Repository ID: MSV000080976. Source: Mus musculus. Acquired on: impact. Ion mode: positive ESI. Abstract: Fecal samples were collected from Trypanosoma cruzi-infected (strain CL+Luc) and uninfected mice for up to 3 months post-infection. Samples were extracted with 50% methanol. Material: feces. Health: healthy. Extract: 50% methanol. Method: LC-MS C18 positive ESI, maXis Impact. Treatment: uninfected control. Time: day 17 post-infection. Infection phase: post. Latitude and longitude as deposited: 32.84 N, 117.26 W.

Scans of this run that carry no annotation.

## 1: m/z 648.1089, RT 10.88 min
Moderate: [380.2462, 389.2528, 409.2695, 438.2905, 447.2926, 467.3113, 505.3368, 563.3787, 621.4203, 645.4266, 645.6796, 645.9312, 646.1799]
Major: [648.1096]

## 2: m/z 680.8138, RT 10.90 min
Major: [117.0949, 175.1359, 389.2528, 433.2782, 438.2893, 447.2928, 460.3037, 491.3205, 505.3358, 549.3611, 563.3769, 607.4021, 621.4169, 665.4447]

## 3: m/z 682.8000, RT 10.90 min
Moderate: [117.0949, 389.2523, 402.2614, 431.2810, 433.2789, 438.2898, 447.2941, 460.3030, 505.3349, 563.3771, 621.4182, 665.4442, 679.4604]
Major: [682.8007]

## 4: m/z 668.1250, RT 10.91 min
Moderate: [117.0950, 380.2474, 389.2522, 409.2682, 438.2889, 438.7917, 447.2939, 467.3101, 496.3324, 505.3348, 525.3511, 563.3752, 621.4177]
Major: [668.1252]

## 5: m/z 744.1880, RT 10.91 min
Major: [99.0841, 117.0947, 157.1254, 175.1362, 447.2935, 505.3347, 526.3435, 555.3624, 563.3759, 621.4162, 679.4597, 737.5013, 739.4808, 740.4927]

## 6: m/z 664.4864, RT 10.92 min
Major: [117.0953, 175.1361, 380.2477, 389.2523, 409.2691, 438.2891, 447.2940, 467.3104, 467.8118, 496.3313, 505.3354, 525.3522, 563.3768, 621.4190]

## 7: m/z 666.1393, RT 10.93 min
Major: [117.0952, 175.1362, 380.2470, 389.2527, 409.2683, 438.2899, 438.7915, 447.2940, 467.3105, 496.3315, 505.3353, 525.3522, 563.3764, 621.4182]

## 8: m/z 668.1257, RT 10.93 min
Moderate: [117.0952, 380.2484, 389.2523, 409.2686, 438.2903, 438.7919, 447.2936, 467.3103, 496.3313, 505.3357, 525.3512, 563.3772, 621.4185]
Major: [668.1251]

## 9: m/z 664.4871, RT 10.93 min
Major: [117.0953, 175.1365, 380.2478, 389.2521, 409.2685, 438.2895, 438.7898, 447.2944, 467.3096, 496.3309, 505.3352, 525.3505, 563.3773, 621.4182]

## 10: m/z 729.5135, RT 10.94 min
Major: [117.0951, 157.1252, 175.1364, 233.1779, 389.2516, 417.2650, 446.2870, 447.2933, 475.3068, 505.3339, 563.3751, 621.4200, 679.4605, 695.4561]

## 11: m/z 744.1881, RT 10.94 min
Major: [117.0952, 157.1255, 175.1369, 439.2813, 447.2943, 497.3233, 505.3346, 563.3766, 621.4199, 679.4596, 737.5035, 739.4848, 740.4915, 740.8287]

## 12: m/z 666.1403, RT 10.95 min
Major: [117.0954, 175.1368, 380.2492, 389.2531, 409.2705, 438.2900, 447.2951, 467.3123, 467.8141, 496.3319, 505.3369, 525.3533, 563.3785, 621.4207]

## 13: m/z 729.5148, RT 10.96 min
Major: [117.0955, 175.1369, 389.2528, 417.2671, 438.2896, 446.2891, 447.2942, 463.2900, 475.3091, 505.3366, 563.3773, 621.4196, 679.4628, 695.4564]

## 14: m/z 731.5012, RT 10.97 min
Moderate: [117.0954, 389.2542, 409.2691, 417.2673, 438.2912, 446.2888, 447.2951, 475.3086, 504.3298, 505.3360, 563.3767, 621.4208, 679.4621]
Major: [731.5024]

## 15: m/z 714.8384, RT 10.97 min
Major: [117.0955, 175.1376, 389.2535, 419.2653, 424.2757, 447.2951, 453.2957, 477.3048, 482.3169, 505.3362, 621.4192, 651.4307, 679.4630, 709.4724]

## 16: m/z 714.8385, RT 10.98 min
Major: [117.0955, 175.1366, 389.2530, 419.2650, 438.2918, 447.2948, 453.2964, 467.3126, 482.3186, 505.3366, 563.3795, 621.4191, 679.4623, 709.4722]

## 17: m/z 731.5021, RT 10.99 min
Moderate: [117.0953, 389.2534, 409.2705, 446.2871, 447.2956, 467.3119, 475.3101, 504.3307, 505.3363, 533.3522, 563.3754, 621.4195, 679.4618]
Major: [731.5015]

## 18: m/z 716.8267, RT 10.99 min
Moderate: [117.0953, 389.2535, 395.2550, 424.2741, 438.2918, 447.2950, 453.2960, 467.3123, 482.3161, 505.3354, 651.4306, 679.4625, 709.4746]
Major: [716.8261]

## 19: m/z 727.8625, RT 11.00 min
Major: [117.0950, 175.1369, 389.2547, 409.2700, 417.2678, 446.2877, 447.2956, 475.3094, 504.3297, 505.3366, 563.3785, 621.4210, 679.4607, 725.4907]

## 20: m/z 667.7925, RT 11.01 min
Minor: [117.0953, 438.7921, 525.3538]
Moderate: [380.2495, 389.2534, 409.2704, 438.2907, 447.2946, 467.3114, 496.3320, 505.3355, 563.3788, 621.4205]
Major: [667.7925]

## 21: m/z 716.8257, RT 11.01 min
Moderate: [117.0959, 409.2704, 419.2632, 424.2753, 438.2905, 447.2944, 453.2973, 482.3168, 505.3366, 511.3366, 621.4199, 679.4634, 709.4730]
Major: [716.8259]

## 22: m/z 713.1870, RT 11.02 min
Major: [117.0952, 175.1372, 395.2540, 409.2690, 424.2749, 447.2956, 453.2965, 467.3118, 482.3178, 505.3373, 563.3789, 621.4191, 679.4643, 709.4734]

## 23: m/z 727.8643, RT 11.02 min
Major: [117.0962, 175.1366, 389.2538, 417.2679, 446.2885, 447.2946, 475.3083, 504.3307, 505.3364, 563.3801, 621.4210, 679.4638, 701.8162, 725.4895]

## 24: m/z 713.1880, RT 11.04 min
Major: [117.0955, 175.1366, 389.2535, 395.2541, 419.2640, 424.2742, 447.2958, 453.2960, 482.3168, 505.3375, 621.4200, 651.4305, 679.4609, 709.4753]

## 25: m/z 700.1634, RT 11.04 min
Major: [117.0959, 175.1370, 389.2534, 431.2835, 433.2783, 438.2916, 447.2955, 460.3041, 491.3217, 505.3390, 563.3788, 607.4038, 665.4458, 679.4613]

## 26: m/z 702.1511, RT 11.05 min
Moderate: [117.0956, 389.2538, 402.2628, 431.2822, 433.2805, 438.2903, 447.2945, 460.3028, 467.3104, 489.3232, 621.4202, 665.4471, 679.4620]
Major: [702.1505]

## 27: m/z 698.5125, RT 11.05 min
Major: [117.0955, 175.1366, 389.2544, 402.2625, 409.2695, 431.2810, 438.2907, 447.2948, 460.3063, 489.3233, 491.3228, 505.3353, 563.3796, 679.4638]

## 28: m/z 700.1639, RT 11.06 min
Major: [117.0953, 175.1369, 389.2536, 409.2699, 433.2796, 438.2914, 447.2950, 460.3036, 467.3116, 505.3365, 563.3793, 621.4207, 665.4475, 679.4616]

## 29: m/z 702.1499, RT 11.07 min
Moderate: [117.0958, 389.2539, 409.2693, 431.2827, 433.2803, 447.2950, 460.3046, 467.3138, 489.3248, 505.3354, 621.4194, 665.4470, 679.4627]
Major: [702.1505]

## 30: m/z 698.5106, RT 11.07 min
Major: [117.0956, 389.2516, 431.2822, 438.2893, 447.2946, 460.3055, 467.3114, 489.3246, 491.3208, 505.3376, 563.3799, 621.4197, 665.4471, 679.4627]

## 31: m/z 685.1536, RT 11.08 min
Moderate: [409.2699, 447.2956, 467.3115, 496.3338, 505.3350, 621.4213, 667.4595, 667.7916, 679.4602, 682.2057, 683.1378]
Major: [682.1330, 682.4669, 682.8030]

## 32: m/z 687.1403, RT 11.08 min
Moderate: [389.2539, 409.2701, 438.2906, 447.2954, 467.3134, 496.3323, 505.3362, 563.3772, 621.4209, 667.4578, 667.7929, 668.1282, 679.4594]
Major: [687.1399]

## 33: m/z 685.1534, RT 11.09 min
Major: [117.0950, 389.2532, 409.2690, 438.2895, 447.2942, 467.3113, 496.3330, 505.3358, 563.3770, 621.4215, 679.4619, 682.1334, 682.4662, 682.8040]

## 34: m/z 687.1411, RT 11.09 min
Moderate: [380.2494, 389.2530, 409.2696, 438.2909, 447.2956, 467.3113, 496.3332, 505.3383, 563.3790, 621.4197, 667.4615, 667.7930, 679.4620]
Major: [687.1400]

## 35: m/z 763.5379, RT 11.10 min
Major: [99.0849, 117.0953, 175.1366, 233.1778, 438.2913, 447.2953, 467.3126, 505.3372, 621.4198, 679.4615, 737.5013, 739.4882, 760.1832, 760.5138]

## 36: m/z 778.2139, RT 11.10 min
Major: [115.0800, 117.0950, 175.1361, 233.1782, 409.2708, 447.2938, 461.2949, 467.3124, 490.3143, 505.3361, 519.3342, 563.3780, 621.4178, 737.5032]

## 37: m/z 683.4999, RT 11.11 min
Major: [117.0951, 380.2481, 389.2521, 409.2703, 438.2879, 447.2956, 467.3121, 496.3321, 505.3363, 525.3539, 563.3776, 621.4202, 679.4603, 680.4644]

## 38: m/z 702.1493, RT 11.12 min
Moderate: [117.0952, 402.2610, 409.2688, 431.2816, 438.2903, 447.2950, 460.3027, 467.3110, 489.3235, 563.3776, 621.4196, 665.4457, 679.4618]
Major: [702.1495]

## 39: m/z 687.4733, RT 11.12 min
Moderate: [117.0949, 380.2491, 389.2521, 409.2700, 438.2891, 447.2955, 467.3113, 467.8131, 496.3324, 505.3356, 563.3780, 621.4198, 679.4602]
Major: [687.4736]

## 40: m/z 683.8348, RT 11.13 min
Major: [117.0953, 175.1369, 380.2494, 389.2538, 409.2688, 438.2899, 447.2947, 467.3114, 496.3322, 505.3372, 525.3533, 563.3785, 621.4208, 679.4637]

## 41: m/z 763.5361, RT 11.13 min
Major: [99.0856, 117.0958, 157.1247, 175.1368, 389.2533, 439.2814, 447.2950, 497.3245, 505.3336, 563.3793, 621.4204, 679.4626, 681.4406, 739.4863]

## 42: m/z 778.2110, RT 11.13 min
Major: [99.0848, 117.0952, 157.1263, 175.1365, 432.2702, 447.2931, 461.2951, 490.3140, 505.3362, 519.3333, 621.4149, 679.4617, 725.4691, 737.5063]

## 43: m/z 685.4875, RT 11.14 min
Major: [117.0951, 175.1366, 380.2484, 389.2519, 409.2689, 438.2901, 447.2939, 467.3109, 496.3325, 505.3360, 525.3544, 563.3771, 621.4202, 679.4606]

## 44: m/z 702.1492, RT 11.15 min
Moderate: [402.2622, 409.2692, 431.2813, 433.2799, 438.2897, 447.2949, 460.3023, 467.3110, 489.3229, 518.3454, 621.4206, 665.4449, 679.4626]
Major: [702.1492]

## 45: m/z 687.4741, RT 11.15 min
Moderate: [117.0955, 380.2483, 389.2532, 409.2701, 438.2900, 447.2943, 467.3110, 496.3322, 505.3357, 525.3539, 563.3776, 621.4200, 679.4604]
Major: [687.4736]

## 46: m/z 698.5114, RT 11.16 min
Major: [117.0956, 389.2528, 409.2700, 431.2820, 438.2904, 447.2944, 460.3028, 489.3226, 505.3362, 563.3761, 621.4205, 665.4457, 679.4622, 696.7133]

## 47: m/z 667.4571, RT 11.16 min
Moderate: [117.0955, 175.1354, 380.2469, 389.2507, 409.2681, 438.2903, 438.7896, 447.2936, 467.3126, 496.3282, 505.3359, 563.3764, 621.4211]
Major: [667.4568]

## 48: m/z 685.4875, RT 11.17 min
Major: [117.0952, 175.1368, 380.2478, 389.2534, 409.2697, 438.2907, 447.2946, 467.3113, 496.3315, 505.3365, 525.3518, 563.3776, 621.4192, 679.4605]

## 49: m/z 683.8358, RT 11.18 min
Major: [117.0954, 175.1362, 380.2484, 389.2519, 409.2706, 438.2902, 447.2944, 467.3114, 496.3318, 505.3359, 525.3527, 563.3782, 621.4197, 679.4616]

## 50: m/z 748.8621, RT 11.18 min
Major: [117.0954, 157.1258, 175.1363, 409.2677, 446.2876, 447.2946, 467.3112, 504.3296, 505.3357, 533.3524, 563.3780, 621.4193, 679.4602, 737.5026]

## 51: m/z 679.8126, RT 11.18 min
Moderate: [525.3523]
Major: [117.0953, 175.1366, 233.1775, 380.2474, 389.2529, 409.2696, 438.2895, 447.2939, 467.3107, 496.3322, 505.3354, 563.3777, 621.4199]

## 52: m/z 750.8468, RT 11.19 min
Moderate: [117.0956, 175.1368, 417.2655, 438.2907, 446.2865, 447.2923, 467.3106, 475.3080, 504.3293, 505.3369, 563.3785, 621.4204, 679.4614]
Major: [750.8483]

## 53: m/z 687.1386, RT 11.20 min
Minor: [117.0951, 525.3521]
Moderate: [380.2481, 389.2528, 409.2695, 438.2898, 447.2942, 467.3109, 496.3324, 505.3354, 563.3771, 621.4189, 679.4611]
Major: [687.1387]

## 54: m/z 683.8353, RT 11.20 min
Major: [117.0951, 175.1366, 380.2485, 389.2527, 409.2689, 438.2899, 447.2945, 467.3106, 496.3321, 505.3351, 525.3527, 563.3771, 621.4186, 679.4609]

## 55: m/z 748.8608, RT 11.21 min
Major: [117.0952, 157.1271, 175.1366, 389.2536, 417.2667, 446.2875, 447.2920, 475.3081, 504.3288, 505.3346, 621.4188, 679.4608, 695.4576, 737.5010]

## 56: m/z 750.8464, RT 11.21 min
Moderate: [117.0956, 417.2661, 438.2893, 446.2885, 447.2943, 475.3070, 496.3349, 504.3280, 505.3367, 533.3535, 621.4192, 679.4615, 737.5013]
Major: [750.8477]

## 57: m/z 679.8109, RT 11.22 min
Major: [117.0952, 157.1259, 175.1361, 233.1778, 380.2487, 389.2525, 409.2693, 438.2910, 447.2939, 467.3112, 496.3310, 505.3338, 563.3769, 621.4180]

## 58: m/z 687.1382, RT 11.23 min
Minor: [380.2477, 525.3522]
Moderate: [117.0952, 389.2526, 409.2685, 438.2899, 447.2941, 467.3101, 496.3311, 505.3352, 563.3770, 621.4183, 679.4598]
Major: [687.1385]

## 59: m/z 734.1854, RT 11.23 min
Major: [117.0953, 175.1367, 424.2740, 447.2961, 482.3170, 505.3355, 511.3371, 563.3766, 621.4185, 651.4288, 679.4611, 686.8054, 687.1381, 709.4697]

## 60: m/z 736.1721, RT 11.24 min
Moderate: [117.0952, 409.2679, 419.2639, 424.2744, 438.2894, 447.2939, 453.2974, 467.3107, 482.3150, 496.3341, 511.3367, 563.3740, 679.4615]
Major: [736.1720]

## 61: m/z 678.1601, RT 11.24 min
Major: [117.0952, 175.1365, 389.2521, 409.2686, 438.2901, 447.2948, 467.3099, 496.3306, 505.3348, 563.3754, 621.4195, 674.7017, 674.9485, 675.2015]

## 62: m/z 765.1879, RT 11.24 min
Minor: [438.2867, 505.3365, 563.3738, 679.4626]
Moderate: [117.0951, 175.1356, 439.2798, 447.2918, 468.3025, 497.3227, 526.3412, 555.3658, 737.5011]
Major: [765.1888]

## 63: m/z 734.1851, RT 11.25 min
Major: [117.0954, 175.1363, 424.2737, 438.2894, 447.2949, 453.2953, 482.3167, 505.3352, 563.3754, 621.4196, 679.4623, 686.8039, 687.1364, 709.4694]

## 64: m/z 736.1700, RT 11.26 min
Moderate: [395.2532, 409.2697, 419.2621, 424.2751, 438.2896, 447.2943, 453.2952, 467.3118, 482.3169, 540.3583, 621.4207, 679.4600, 709.4716]
Major: [736.1718]

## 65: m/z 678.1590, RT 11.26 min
Major: [117.0949, 175.1364, 389.2524, 409.2708, 438.2899, 447.2935, 467.3092, 496.3316, 505.3352, 563.3779, 621.4173, 674.7020, 674.9486, 675.2014]

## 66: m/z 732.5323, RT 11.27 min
Major: [117.0948, 395.2519, 409.2691, 424.2743, 438.2895, 447.2938, 453.2949, 467.3124, 482.3164, 505.3345, 511.3381, 621.4186, 679.4607, 709.4728]

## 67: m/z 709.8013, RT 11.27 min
Minor: [688.4788, 708.2199]
Moderate: [688.1412, 706.1519, 706.4846, 706.8205, 707.1521, 707.4813, 707.7194, 707.9750]
Major: [686.8046, 687.1387, 687.4739, 687.8085]

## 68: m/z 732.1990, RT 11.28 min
Major: [117.0951, 175.1359, 409.2679, 419.2626, 424.2739, 438.2914, 447.2945, 453.2950, 467.3105, 482.3170, 505.3341, 511.3357, 679.4604, 709.4711]

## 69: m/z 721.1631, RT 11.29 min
Minor: [233.1783, 431.2812, 621.4173, 679.4615]
Moderate: [117.0949, 175.1357, 433.2827, 438.2898, 447.2944, 460.3026, 467.3100, 489.3224, 701.8133]
Major: [721.1619]

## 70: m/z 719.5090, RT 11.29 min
Major: [117.0948, 175.1366, 373.2399, 389.2527, 431.2813, 438.2892, 447.2935, 460.3030, 467.3115, 679.4620, 701.4831, 716.1537, 716.4905, 716.8226]

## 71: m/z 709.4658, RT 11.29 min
Minor: [447.2902, 707.8221]
Moderate: [688.1407, 705.8153, 707.1559, 707.4778, 707.7188]
Major: [686.8035, 687.1392, 687.4725, 687.8092, 706.1517, 706.4854, 706.8199]

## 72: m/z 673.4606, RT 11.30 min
Major: [99.0849, 117.0939, 157.1247, 175.1367, 177.1192, 233.1762, 389.2499, 447.2933, 505.3323, 563.3744, 621.4253, 669.9340, 670.4478, 670.6925]

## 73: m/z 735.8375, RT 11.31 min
Minor: [117.0955, 395.2532, 419.2638, 424.2749, 438.2911, 447.2928, 453.2946, 482.3146, 505.3357, 511.3363, 563.3759, 621.4192, 679.4599]
Major: [735.8378]

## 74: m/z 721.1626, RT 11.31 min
Minor: [402.2643, 467.3125, 489.3218, 505.3372, 563.3772]
Moderate: [117.0951, 409.2687, 431.2832, 433.2786, 438.2888, 447.2944, 460.3024, 679.4619]
Major: [721.1616]

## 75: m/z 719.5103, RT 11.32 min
Major: [117.0956, 175.1367, 389.2516, 431.2838, 433.2798, 438.2897, 447.2930, 467.3127, 489.3228, 505.3357, 563.3774, 621.4183, 665.4457, 679.4612]

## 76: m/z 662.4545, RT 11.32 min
Major: [117.0952, 133.0917, 177.1159, 381.2395, 438.2877, 446.2878, 447.2928, 504.3333, 526.3432, 533.3489, 577.3738, 584.3853, 659.9307, 660.4353]

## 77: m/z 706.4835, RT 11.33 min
Moderate: [389.2517, 438.2899, 447.2940, 467.3124, 496.3315, 505.3354, 563.3745, 621.4172, 679.4601, 687.4742, 687.8076]
Major: [686.8055, 687.1390, 706.4867]

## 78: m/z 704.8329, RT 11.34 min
Moderate: [409.2690, 438.2898, 447.2942, 467.3116, 505.3351, 621.4185, 679.4602, 687.4744]
Major: [686.8053, 687.1393, 701.4806, 701.8140, 702.1497, 702.4836]

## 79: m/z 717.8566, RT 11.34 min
Major: [117.0955, 175.1369, 409.2687, 431.2811, 433.2798, 438.2901, 447.2950, 460.3029, 489.3229, 496.3312, 505.3373, 621.4180, 665.4456, 679.4606]

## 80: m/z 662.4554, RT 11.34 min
Major: [117.0952, 157.1247, 175.1366, 389.2474, 432.2738, 438.2943, 447.2928, 453.2910, 497.3206, 505.3296, 519.3339, 534.3459, 540.3583, 653.4091]

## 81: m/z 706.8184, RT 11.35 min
Moderate: [389.2534, 409.2698, 438.2905, 447.2947, 467.3114, 496.3301, 505.3365, 563.3785, 621.4204, 679.4602, 686.8045, 687.4735]
Major: [687.1394, 706.8204]

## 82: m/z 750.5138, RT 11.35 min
Minor: [313.2004, 563.3763, 621.4230]
Moderate: [117.0948, 157.1261, 175.1361, 409.2686, 417.2650, 438.2892, 447.2926, 505.3353, 679.4593, 737.5005]
Major: [750.5135]

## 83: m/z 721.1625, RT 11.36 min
Minor: [402.2600, 409.2684, 431.2821, 433.2789, 438.2892, 460.3011, 467.3094, 496.3322, 505.3349, 679.4619]
Moderate: [117.0951, 447.2943, 489.3216]
Major: [721.1624]

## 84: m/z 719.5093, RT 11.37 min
Major: [117.0952, 175.1367, 431.2824, 433.2802, 438.2897, 447.2938, 460.3027, 467.3103, 489.3229, 491.3195, 496.3316, 621.4188, 665.4459, 679.4588]

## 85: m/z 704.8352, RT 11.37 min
Major: [117.0953, 389.2533, 409.2688, 438.2874, 447.2950, 467.3109, 496.3329, 505.3347, 563.3772, 621.4187, 679.4592, 701.4803, 701.8143, 702.1505]

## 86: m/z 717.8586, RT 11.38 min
Major: [117.0949, 175.1362, 409.2683, 431.2822, 433.2786, 438.2888, 447.2943, 460.3028, 467.3101, 489.3227, 505.3347, 518.3445, 563.3766, 679.4619]

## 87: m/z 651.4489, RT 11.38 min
Major: [117.0933, 133.0889, 395.2536, 424.2772, 453.2930, 468.3017, 511.3356, 519.3334, 541.3521, 648.4442, 648.9291, 649.1843, 649.4243, 651.4402]

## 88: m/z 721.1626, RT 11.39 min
Minor: [117.0952, 409.2686, 433.2775, 438.2901, 447.2950, 467.3093, 505.3351, 518.3447, 621.4189, 679.4603]
Moderate: [431.2815, 460.3029, 489.3214]
Major: [721.1621]

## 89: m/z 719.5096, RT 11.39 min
Major: [117.0952, 175.1358, 431.2805, 433.2773, 438.2908, 447.2936, 460.3026, 467.3115, 489.3237, 491.3198, 505.3352, 563.3774, 621.4201, 679.4611]

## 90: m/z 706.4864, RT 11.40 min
Moderate: [117.0953, 380.2486, 389.2531, 409.2688, 438.2899, 447.2946, 467.3120, 496.3313, 505.3353, 525.3517, 563.3765, 621.4191, 679.4600]
Major: [706.4865]

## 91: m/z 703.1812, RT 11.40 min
Major: [117.0956, 380.2485, 389.2514, 409.2680, 438.2899, 447.2938, 467.3118, 467.8136, 496.3315, 505.3364, 525.3533, 563.3784, 621.4198, 679.4607]
